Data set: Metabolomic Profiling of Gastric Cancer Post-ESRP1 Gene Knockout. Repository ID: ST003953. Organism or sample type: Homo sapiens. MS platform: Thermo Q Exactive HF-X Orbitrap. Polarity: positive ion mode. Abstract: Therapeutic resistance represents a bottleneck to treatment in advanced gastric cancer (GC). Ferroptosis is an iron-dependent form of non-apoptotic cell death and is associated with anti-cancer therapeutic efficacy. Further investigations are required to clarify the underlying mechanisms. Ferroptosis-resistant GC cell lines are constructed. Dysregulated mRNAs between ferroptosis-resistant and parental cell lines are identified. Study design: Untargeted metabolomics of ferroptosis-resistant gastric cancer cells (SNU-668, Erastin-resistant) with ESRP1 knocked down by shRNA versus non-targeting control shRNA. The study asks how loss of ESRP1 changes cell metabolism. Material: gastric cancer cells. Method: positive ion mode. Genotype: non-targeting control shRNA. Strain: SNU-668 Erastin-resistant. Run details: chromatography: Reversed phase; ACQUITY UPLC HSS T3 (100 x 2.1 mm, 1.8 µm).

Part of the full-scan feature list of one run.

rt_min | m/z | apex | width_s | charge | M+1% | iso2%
1.34 | 214.634 | 7.7e5 | 5 | - | - | -
1.34 | 114.074 | 6.3e6 | 4 | - | - | -
1.34 | 310.175 | 6.2e6 | 6 | 1 | 19 | -
1.34 | 361.171 | 2.7e6 | 3 | - | - | -
1.34 | 268.104 | 2.7e6 | 3 | - | - | -
1.34 | 136.062 | 1.9e6 | 4 | - | - | -
1.34 | 239.102 | 1.4e6 | 3 | - | - | -
1.34 | 334.160 | 1.3e6 | 3 | - | - | -
1.34 | 316.186 | 1.3e6 | 3 | - | - | -
1.34 | 173.078 | 1.2e6 | 4 | - | - | -
1.34 | 370.051 | 1.2e6 | 3 | - | - | -
1.34 | 223.634 | 1.2e6 | 2 | - | - | -
1.34 | 291.622 | 1.1e6 | 3 | - | - | -
1.34 | 201.123 | 1.0e6 | 3 | - | - | -
1.34 | 280.129 | 9.1e5 | 2 | - | - | -
1.34 | 286.187 | 8.5e5 | 3 | - | - | -
1.34 | 327.059 | 8.4e5 | 2 | - | - | -
1.34 | 288.202 | 8.2e5 | 3 | - | - | -
1.34 | 284.160 | 8.1e5 | 2 | - | - | -
1.34 | 384.187 | 7.7e5 | 4 | - | - | -
1.34 | 188.115 | 7.6e5 | 2 | - | - | -
1.37 | 118.086 | 7.9e6 | 16 | - | - | -
1.37 | 132.077 | 3.4e6 | 5 | - | - | -
1.37 | 231.631 | 1.7e6 | 4 | - | - | -
1.37 | 291.049 | 1.1e6 | 4 | - | - | -
1.38 | 98.984 | 1.0e7 | 20 | - | - | -
1.38 | 125.112 | 8.8e6 | 4 | - | - | -
1.38 | 464.080 | 2.6e6 | 5 | 1 | 20 | -
1.39 | 216.626 | 8.4e5 | 4 | - | - | -
1.39 | 113.060 | 7.6e5 | 16 | - | - | -
1.41 | 114.073 | 6.8e6 | 3 | - | - | -
1.41 | 254.161 | 4.1e6 | 4 | 1 | 11 | -
1.41 | 132.077 | 3.5e6 | 13 | - | - | -
1.42 | 253.118 | 8.1e5 | 5 | - | - | -
1.42 | 103.112 | 9.9e6 | 17 | 1 | 8 | -
1.42 | 88.076 | 6.7e6 | 4 | - | - | -
1.42 | 134.045 | 2.3e6 | 15 | - | - | -
1.44 | 116.071 | 1.3e7 | 51 | - | - | -
1.44 | 128.019 | 1.0e7 | 15 | - | - | -
1.44 | 119.086 | 3.7e6 | 13 | - | - | -
1.45 | 110.009 | 4.2e6 | 28 | - | - | -
1.45 | 179.128 | 8.9e5 | 6 | - | - | -
1.45 | 164.074 | 2.1e6 | 4 | - | - | -
1.45 | 401.213 | 1.4e6 | 6 | 1 | 26 | -
1.46 | 217.154 | 8.7e5 | 5 | - | - | -
1.47 | 88.076 | 6.2e6 | 5 | - | - | -
1.48 | 83.086 | 3.2e6 | 9 | - | - | -
1.49 | 114.073 | 7.4e6 | 3 | - | - | -
1.49 | 110.009 | 5.1e6 | 3 | - | - | -
1.49 | 99.081 | 1.2e6 | 82 | - | - | -
1.51 | 103.054 | 6.1e6 | 6 | - | - | -
1.51 | 184.969 | 1.5e6 | 58 | - | - | -
1.52 | 81.070 | 2.3e6 | 17 | - | - | -
1.53 | 128.019 | 1.2e7 | 5 | - | - | -
1.53 | 251.665 | 1.9e6 | 6 | 2 | 33 | -
1.53 | 107.079 | 3.5e6 | 8 | - | - | -
1.54 | 114.073 | 7.0e6 | 3 | - | - | -
1.54 | 502.322 | 9.0e5 | 8 | - | - | -
1.55 | 73.065 | 3.7e6 | 79 | - | - | -
1.55 | 285.082 | 1.5e6 | 7 | - | - | -
1.56 | 88.076 | 7.3e6 | 19 | - | - | -
1.56 | 153.040 | 3.8e6 | 10 | - | - | -
1.56 | 119.086 | 3.5e6 | 4 | - | - | -
1.56 | 83.086 | 3.5e6 | 42 | - | - | -
1.56 | 177.024 | 2.0e6 | 14 | - | - | -
1.56 | 323.038 | 1.3e6 | 9 | - | - | -
1.56 | 307.064 | 1.1e6 | 8 | - | - | -
1.57 | 128.019 | 1.4e7 | 3 | - | - | -
1.57 | 114.073 | 7.5e6 | 16 | - | - | -
1.57 | 147.050 | 7.1e6 | 47 | 1 | 14 | -
1.57 | 110.009 | 5.6e6 | 4 | - | - | -
1.57 | 106.073 | 4.3e6 | 2 | - | - | -
1.57 | 189.097 | 3.5e6 | 40 | - | - | -
1.57 | 163.075 | 2.4e6 | 110 | - | - | -
1.57 | 87.081 | 1.5e6 | 69 | - | - | -
1.57 | 145.122 | 1.3e6 | 73 | - | - | -
1.57 | 118.943 | 8.1e5 | 2 | - | - | -
1.57 | 84.084 | 7.9e5 | 7 | - | - | -
1.57 | 143.107 | 7.8e5 | 72 | - | - | -
1.58 | 95.049 | 3.4e6 | 10 | - | - | -
1.59 | 82.066 | 9.9e6 | 10 | - | - | -
1.59 | 156.975 | 9.3e5 | 47 | - | - | -
1.60 | 121.084 | 1.2e7 | 3 | - | - | -
1.60 | 103.112 | 9.5e6 | 16 | - | - | -
1.60 | 297.107 | 1.8e6 | 7 | - | - | -
1.60 | 165.061 | 1.2e6 | 39 | - | - | -
1.60 | 79.055 | 9.5e5 | 13 | - | - | -
1.60 | 171.108 | 2.1e6 | 4 | - | - | -
1.60 | 105.067 | 1.9e6 | 3 | - | - | -
1.60 | 84.084 | 9.2e5 | 3 | - | - | -
1.61 | 109.101 | 2.1e6 | 91 | - | - | -
1.61 | 115.073 | 7.7e5 | 8 | - | - | -
1.62 | 98.068 | 3.3e6 | 7 | - | - | -
1.62 | 134.068 | 1.2e6 | 7 | - | - | -
1.62 | 135.080 | 9.5e5 | 83 | - | - | -
1.63 | 110.009 | 6.7e6 | 3 | - | - | -
1.63 | 102.092 | 5.6e6 | 20 | - | - | -
1.63 | 108.086 | 4.5e6 | 7 | 1 | 10 | -
1.63 | 271.074 | 2.7e6 | 10 | - | - | -
1.63 | 307.155 | 1.3e6 | 7 | - | - | -
